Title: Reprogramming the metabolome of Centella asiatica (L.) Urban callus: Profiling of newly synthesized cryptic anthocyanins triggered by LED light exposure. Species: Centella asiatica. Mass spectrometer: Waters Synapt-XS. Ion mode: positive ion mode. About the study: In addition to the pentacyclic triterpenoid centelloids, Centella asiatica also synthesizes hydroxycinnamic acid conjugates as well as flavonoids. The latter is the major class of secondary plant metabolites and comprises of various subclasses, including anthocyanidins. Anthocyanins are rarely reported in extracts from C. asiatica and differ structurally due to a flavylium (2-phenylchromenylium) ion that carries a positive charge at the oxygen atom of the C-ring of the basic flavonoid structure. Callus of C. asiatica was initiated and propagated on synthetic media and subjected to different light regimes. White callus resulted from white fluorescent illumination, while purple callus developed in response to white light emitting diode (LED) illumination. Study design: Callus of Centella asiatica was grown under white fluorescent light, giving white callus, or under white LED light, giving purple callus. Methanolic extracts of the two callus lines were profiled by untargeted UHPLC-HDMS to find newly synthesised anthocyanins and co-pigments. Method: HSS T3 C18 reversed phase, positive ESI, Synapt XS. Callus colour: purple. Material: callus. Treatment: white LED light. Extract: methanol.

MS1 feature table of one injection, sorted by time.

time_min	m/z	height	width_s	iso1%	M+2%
9.72	520.248	2.0e2	2	-	-
9.72	541.310	3.1e2	2	-	-
9.72	279.178	2.0e2	9	-	-
9.72	280.128	3.4e2	2	-	-
9.72	483.168	2.4e2	2	-	-
9.73	174.143	2.2e2	6	-	-
9.74	199.196	2.0e2	5	-	-
9.74	229.163	1.9e2	3	-	-
9.75	501.195	2.0e2	3	-	-
9.75	541.295	1.9e2	2	-	-
9.75	445.202	2.4e2	2	-	-
9.75	245.157	2.0e2	2	-	-
9.76	354.311	2.3e2	3	-	-
9.77	409.122	2.1e2	2	-	-
9.77	389.195	4.2e2	2	-	-
9.77	231.069	4.2e2	2	-	-
9.77	187.143	2.9e2	8	-	-
9.77	194.135	2.2e2	3	-	-
9.77	733.260	1.9e2	3	36	-
9.78	560.230	4.2e2	2	38	-
9.78	401.215	2.4e2	2	-	-
9.78	358.181	5.6e2	2	25	-
9.78	454.266	2.7e2	2	-	-
9.78	387.135	2.6e2	2	-	-
9.78	363.198	2.5e2	2	-	-
9.78	279.187	1.8e2	3	-	-
9.79	231.072	2.9e2	5	-	-
9.79	387.147	2.9e2	2	16	-
9.79	389.210	2.7e2	2	-	-
9.79	351.113	2.2e2	3	-	-
9.79	426.234	1.9e2	1	-	-
9.79	398.246	1.8e2	2	-	-
9.79	174.139	2.7e2	3	-	-
9.79	531.200	2.6e2	4	-	-
9.79	365.218	3.0e2	3	-	-
9.80	429.214	4.7e2	3	-	-
9.80	158.111	2.0e2	3	-	-
9.80	280.120	3.3e2	16	-	-
9.80	407.219	2.6e2	2	-	-
9.80	359.275	2.0e2	5	-	-
9.80	339.114	1.8e2	2	-	-
9.81	171.164	3.7e2	4	-	-
9.81	354.315	3.5e2	10	-	-
9.81	407.227	3.3e2	2	-	-
9.81	229.161	2.4e2	3	-	-
9.82	625.173	4.0e2	3	44	-
9.82	399.292	1.8e2	2	-	-
9.82	181.065	5.7e2	1	-	-
9.83	293.237	3.5e2	3	-	-
9.83	541.306	2.4e2	2	31	-
9.83	257.152	4.5e2	2	-	-
9.83	200.006	3.3e2	16	-	-
9.83	441.144	2.9e2	1	-	-
9.83	439.252	2.4e2	2	-	-
9.84	257.156	5.4e2	2	-	-
9.84	395.226	2.3e2	2	37	-
9.84	608.436	2.0e2	2	-	-
9.84	461.236	1.9e2	3	-	-
9.84	194.133	1.8e2	3	-	-
9.85	437.266	4.0e2	4	-	-
9.85	401.212	3.2e2	3	-	-
9.85	295.125	3.0e2	1	-	-
9.86	541.325	1.8e2	2	-	-
9.86	519.195	2.7e2	2	-	-
9.86	617.324	1.9e2	6	48	-
9.87	279.181	2.3e2	6	-	-
9.87	429.205	2.1e2	3	-	-
9.87	229.162	1.9e2	3	-	-
9.87	401.220	2.6e2	2	-	-
9.87	383.205	2.4e2	3	-	-
9.87	231.072	2.3e2	2	-	-
9.88	457.188	4.5e2	5	-	-
9.88	249.083	2.8e2	2	-	-
9.88	293.235	2.4e2	5	-	-
9.88	401.210	2.2e2	2	-	-
9.88	729.296	2.6e2	2	-	-
9.90	174.142	2.3e2	4	-	-
9.91	431.264	2.0e2	2	-	-
9.91	435.259	1.8e2	3	-	-
9.92	199.194	2.0e2	7	-	-
9.92	363.200	1.8e2	2	-	-
9.93	387.141	5.2e2	2	-	-
9.93	345.185	2.1e2	3	-	-
9.93	301.182	2.0e2	3	-	-
9.93	403.190	3.0e2	2	28	-
9.93	415.198	2.3e2	3	-	-
9.93	351.114	2.3e2	3	-	-
9.94	213.175	2.0e2	3	-	-
9.94	171.164	3.4e2	6	-	-
9.94	431.221	1.9e2	3	-	-
9.94	354.310	2.6e2	2	-	-
9.94	431.232	1.8e2	2	-	-
9.95	187.144	2.7e2	7	-	-
9.95	571.195	2.2e2	3	-	-
9.95	194.134	2.0e2	10	-	-
9.95	369.130	5.5e2	3	-	-
9.95	531.195	5.4e2	3	-	-
9.96	273.191	3.2e2	4	-	-
9.96	549.199	1.9e2	5	-	-
9.96	442.225	1.9e2	1	-	-
9.96	489.182	2.0e2	2	-	-
9.96	363.194	2.1e2	3	-	-
9.97	457.203	2.0e2	3	-	-
9.97	401.216	1.8e2	4	-	-
9.97	442.212	2.1e2	3	-	-
9.98	293.234	2.2e2	3	-	-
9.98	187.140	2.6e2	1	-	-
9.99	490.199	2.2e2	3	50	-
9.99	459.224	2.4e2	1	-	-
9.99	158.975	1.9e2	3	-	-
10.00	490.208	2.1e2	2	-	-
10.01	459.219	2.4e2	1	-	-
10.02	531.212	2.1e2	1	-	-
10.02	354.316	2.8e2	4	-	-
10.03	342.141	2.7e2	2	-	-
10.04	342.136	2.6e2	3	-	-
10.04	403.193	4.8e2	2	-	-
10.04	451.163	2.2e2	2	-	-
10.04	387.133	2.2e2	2	-	-
10.05	398.240	2.2e2	2	-	-
10.05	194.136	2.1e2	13	-	-
10.05	452.301	1.9e2	2	-	-
10.05	369.130	4.1e2	3	33	-
10.05	431.225	3.3e2	3	-	-
10.05	326.142	1.8e2	2	-	-
10.06	452.294	2.5e2	2	-	-
10.06	374.204	2.3e2	2	-	-
10.06	199.195	2.1e2	5	-	-
10.06	531.193	4.6e2	6	-	-
10.07	280.121	3.2e2	8	-	-
10.07	503.247	2.1e2	1	-	-
10.07	174.144	2.0e2	6	-	-
10.08	171.164	4.0e2	11	-	-
10.09	295.123	3.4e2	2	-	-
10.09	285.207	2.2e2	1	-	-
10.09	465.313	2.1e2	2	-	-
10.09	557.328	4.4e2	2	-	-
10.09	365.216	4.6e2	3	-	-
10.09	313.133	2.2e2	3	-	-
10.10	224.151	3.9e2	3	-	-
10.10	441.215	2.5e2	3	-	-
10.10	359.150	2.2e2	2	-	-
10.10	436.254	2.5e2	2	-	-
10.11	429.211	3.8e2	3	-	-
10.11	229.161	2.1e2	7	-	-
10.12	354.316	3.6e2	26	-	-
10.13	354.311	2.3e2	3	-	-
10.14	174.144	2.0e2	5	-	-
10.16	501.237	3.1e2	3	22	-
10.16	438.270	2.6e2	2	-	-
10.16	359.270	1.8e2	3	-	-
10.16	443.226	4.7e2	2	-	-
10.16	438.262	2.1e2	3	-	-
10.16	447.262	3.9e2	1	-	-
10.17	426.281	3.0e2	3	-	-
10.18	389.215	2.7e2	2	-	-
10.19	395.130	2.2e2	2	-	-
10.19	445.202	2.0e2	3	-	-
10.20	229.161	1.8e2	3	-	-
10.20	174.143	2.0e2	3	-	-
10.21	267.218	1.8e2	5	-	-
10.22	465.310	3.9e2	3	28	-
10.22	285.232	2.9e2	5	-	-
10.22	199.196	3.1e2	6	-	-
10.22	200.006	3.0e2	19	-	-
10.23	533.244	3.4e2	2	45	-
10.23	185.133	2.0e2	3	-	-
10.23	487.204	2.0e2	3	48	-
10.24	343.147	3.9e2	3	-	-
10.24	280.120	2.8e2	8	-	-
10.24	553.180	2.4e2	2	-	-
10.24	487.195	1.8e2	2	52	-
10.24	229.159	1.9e2	2	-	-
10.25	389.161	3.0e2	2	-	-
10.25	443.225	2.8e2	4	-	-
10.25	344.202	2.5e2	3	-	-
10.25	443.235	2.1e2	3	-	-
10.25	617.334	1.8e2	3	-	-
10.26	194.135	2.3e2	9	-	-
10.27	177.071	2.8e2	3	-	-
10.27	195.082	2.3e2	2	-	-
10.27	359.275	2.2e2	5	-	-
10.28	436.254	4.0e2	3	28	-
10.28	555.184	3.7e2	1	-	-
10.28	339.137	2.8e2	2	-	-
10.28	187.143	3.0e2	13	-	-
10.28	555.205	2.7e2	1	-	-
10.28	329.179	2.4e2	3	-	-
10.28	442.219	2.0e2	3	-	-
10.28	343.209	1.9e2	2	-	-
10.29	487.366	2.2e2	1	-	-
10.29	487.345	1.9e2	2	-	-
10.30	174.144	2.4e2	2	-	-
10.30	285.227	2.1e2	4	-	-
10.30	225.162	2.1e2	2	-	-
10.30	387.144	1.9e2	3	-	-
10.30	387.138	2.4e2	2	-	-
10.30	224.148	3.5e2	27	-	-
10.30	158.109	1.8e2	3	-	-
10.31	436.248	2.0e2	1	-	-
10.31	436.265	1.8e2	2	-	-
10.32	187.147	2.5e2	1	-	-
10.33	465.311	2.4e2	3	-	-
10.34	229.161	2.2e2	3	-	-
10.34	194.138	2.2e2	2	-	-
10.35	279.179	2.0e2	2	-	-
10.35	415.194	5.0e2	3	25	-
10.36	410.239	2.6e2	1	-	-
10.36	489.240	2.8e2	2	26	-
10.37	187.142	3.0e2	5	-	-
10.37	587.230	5.2e2	2	32	-
10.37	339.153	1.9e2	3	-	-
10.38	622.276	2.8e2	2	-	-
10.39	487.300	3.1e2	2	-	-
10.39	191.010	2.0e2	9	-	-
10.39	552.319	2.4e2	3	-	-
10.39	574.322	2.8e2	2	-	-
10.39	174.143	2.3e2	6	-	-
10.40	359.269	2.0e2	2	-	-
10.40	194.131	1.9e2	2	-	-
10.41	401.216	2.0e2	3	-	-
10.42	200.004	2.4e2	2	-	-
10.42	199.197	2.0e2	19	-	-
10.42	436.257	5.1e2	3	26	-
10.43	379.226	1.9e2	2	-	-
10.44	401.214	2.0e2	1	-	-
10.45	531.380	2.0e2	3	-	-
10.45	553.364	3.0e2	3	39	-
10.45	369.114	2.0e2	2	-	-
10.45	437.142	1.9e2	2	-	-
10.46	640.183	3.0e2	1	-	-
10.46	548.411	2.3e2	3	33	-
10.46	163.054	3.3e2	3	-	-
10.46	423.130	2.5e2	3	-	-
10.46	424.253	2.2e2	1	-	-
10.46	429.210	2.0e2	3	-	-
10.46	1255.382	2.8e2	2	53	40
10.47	489.309	2.6e2	3	-	-
10.47	635.249	2.2e2	2	-	-
10.47	465.311	2.1e2	3	-	-
10.48	639.182	5.5e2	2	-	-
10.48	187.141	2.5e2	3	-	-
10.48	635.260	1.9e2	2	-	-
10.48	552.329	2.4e2	3	-	-
10.48	280.116	2.1e2	2	-	-
10.48	599.326	1.9e2	4	-	-
10.48	552.314	2.0e2	1	-	-
10.49	325.135	4.2e2	3	-	-
10.49	505.225	2.1e2	3	-	-
10.49	293.237	1.9e2	3	-	-
10.49	505.211	3.0e2	3	-	-
10.50	398.205	2.3e2	2	-	-
10.50	553.370	1.9e2	3	-	-
10.50	187.144	3.6e2	7	-	-
10.50	543.201	3.1e2	3	-	-
10.50	249.132	2.7e2	1	-	-
10.51	368.230	2.0e2	2	-	-
10.52	187.141	2.5e2	2	-	-
10.52	295.120	1.8e2	3	-	-
10.53	429.211	1.9e2	3	-	-
10.53	527.223	3.7e2	3	-	-
10.53	455.265	3.7e2	2	-	-
10.53	280.120	3.6e2	9	-	-
10.53	200.006	3.0e2	10	-	-
10.53	343.191	2.7e2	1	-	-
10.54	614.220	2.4e2	3	-	-
10.54	475.176	2.4e2	2	-	-
10.54	171.164	4.0e2	33	-	-
10.54	235.187	2.6e2	2	-	-
10.55	613.206	5.5e2	3	-	-
10.55	555.197	2.5e2	3	37	-
10.55	354.317	3.5e2	8	-	-
10.55	591.223	2.9e2	3	38	-
10.55	325.133	2.5e2	2	-	-
10.55	591.244	1.9e2	3	-	-
10.56	608.245	3.1e2	3	-	-
10.56	522.270	1.8e2	1	-	-
10.56	375.202	3.9e2	2	-	-
10.56	343.143	1.8e2	3	-	-
10.57	443.232	2.9e2	3	-	-
10.57	551.323	3.8e2	2	-	-
10.57	249.084	2.8e2	4	-	-
10.57	158.111	1.8e2	1	-	-
10.57	573.304	4.4e2	3	-	-
10.57	333.184	3.4e2	3	-	-
10.57	290.112	2.6e2	3	-	-
10.57	174.144	2.4e2	13	-	-
10.58	405.117	3.7e2	2	23	-
10.58	171.166	3.2e2	3	-	-
10.58	567.113	2.2e2	1	-	-
10.58	187.140	2.6e2	2	-	-
10.58	569.112	2.0e2	1	-	-
10.59	567.117	2.8e2	2	-	-
10.59	357.127	4.5e2	4	25	-
10.59	321.106	2.6e2	2	-	-
10.59	562.157	2.4e2	3	-	-
10.59	313.139	1.8e2	2	-	-
10.59	354.315	3.6e2	2	-	-
10.60	592.435	2.5e2	1	-	-
10.60	575.411	1.9e2	2	-	-
10.60	597.384	1.8e2	1	-	-
10.60	321.102	1.9e2	4	-	-
10.61	597.394	2.1e2	4	-	-
10.62	410.239	3.2e2	3	-	-
10.62	391.234	1.8e2	3	-	-
10.62	547.230	3.8e2	2	-	-
10.62	569.210	2.0e2	2	-	-
10.63	194.135	2.8e2	18	-	-
10.64	325.134	2.0e2	4	-	-
10.64	248.190	1.9e2	7	-	-
10.65	553.331	3.2e2	3	-	-
10.65	359.274	2.4e2	3	-	-
10.65	575.319	3.2e2	1	-	-
10.65	575.301	2.0e2	2	-	-
10.65	293.235	1.8e2	1	-	-
10.66	200.006	2.9e2	4	-	-
10.67	359.269	1.8e2	4	-	-
10.68	229.163	2.4e2	10	-	-
10.69	174.145	2.3e2	3	-	-
10.70	200.003	2.1e2	2	-	-
10.71	432.157	3.3e2	3	48	-
10.71	246.583	2.5e2	3	-	-
10.71	462.131	2.3e2	2	-	-
10.71	848.343	5.4e2	2	29	-
10.71	321.102	5.1e2	2	-	-
10.71	339.112	4.9e2	3	-	-
10.71	443.121	3.9e2	2	-	-
10.71	547.228	3.5e2	3	-	-
10.71	553.335	3.4e2	4	34	-
10.71	413.184	2.8e2	2	-	-
10.71	501.184	2.7e2	3	-	-
10.71	844.342	2.5e2	2	87	-
10.71	843.402	2.1e2	2	-	-
10.71	291.136	2.1e2	2	-	-
10.72	213.058	3.0e2	2	-	-
10.72	462.149	2.4e2	2	-	-
10.72	678.285	2.2e2	2	-	-
10.72	189.109	4.3e2	3	-	-
10.72	575.329	1.9e2	4	-	-
10.72	530.274	1.8e2	3	-	-
10.72	207.149	1.8e2	3	-	-
10.72	321.098	5.1e2	1	-	-
10.72	223.116	2.2e2	2	-	-
10.72	174.141	1.9e2	1	-	-
10.72	475.241	1.8e2	2	-	-
10.73	255.124	4.0e2	2	-	-
10.73	267.100	4.0e2	4	-	-
10.73	791.332	2.8e2	2	36	-
10.73	638.251	2.7e2	3	-	-
10.73	207.142	2.6e2	7	-	-
10.73	291.113	2.5e2	1	-	-
10.73	641.440	2.3e2	1	-	-
10.73	575.320	2.2e2	4	28	-
10.73	638.222	1.8e2	1	-	-
10.73	844.359	1.8e2	2	97	-
10.73	410.238	2.9e2	3	-	-
10.73	359.272	2.1e2	4	-	-
10.73	388.220	3.5e2	2	34	-
10.73	415.195	2.8e2	3	-	-
10.73	636.469	2.4e2	2	49	-
10.74	636.477	3.4e2	2	-	-
10.74	388.227	3.1e2	2	39	-
10.74	351.120	2.4e2	2	-	-
10.75	351.115	2.2e2	1	-	-
10.75	468.285	1.9e2	2	-	-
10.75	193.064	3.6e2	2	-	-
10.76	445.177	3.2e2	2	-	-
10.77	194.132	2.5e2	2	-	-
10.78	354.320	3.0e2	5	-	-
10.78	331.236	2.8e2	2	-	-
10.78	359.278	2.3e2	1	-	-
10.78	229.160	1.9e2	7	-	-
10.79	636.472	2.3e2	2	-	-
10.80	325.142	3.6e2	2	-	-
10.80	351.117	5.5e2	3	24	-
10.80	343.145	2.7e2	4	-	-
10.80	194.134	2.5e2	4	-	-
10.80	325.132	2.5e2	4	-	-
10.81	309.104	2.5e2	3	-	-
10.81	309.097	2.4e2	2	-	-
10.81	636.480	2.0e2	2	-	-
10.81	1175.451	1.9e2	2	84	30
10.81	1175.472	2.2e2	2	64	-
10.81	1175.422	1.9e2	2	-	-
10.82	517.213	1.9e2	1	-	-
10.82	370.132	5.5e2	3	-	-
10.82	532.208	2.8e2	3	-	-
10.82	428.171	2.5e2	3	-	-
10.83	207.140	2.1e2	4	-	-
10.83	174.142	2.9e2	4	-	-
10.83	200.006	2.7e2	8	-	-
10.83	359.265	1.8e2	2	-	-
10.83	280.122	4.1e2	12	-	-
10.84	224.154	2.5e2	2	-	-
10.85	194.138	1.8e2	2	-	-
10.86	354.315	3.8e2	15	-	-
10.86	680.497	2.4e2	4	41	-
10.87	527.202	4.0e2	2	-	-
10.87	174.143	2.6e2	4	-	-
10.88	541.274	5.8e2	2	-	-
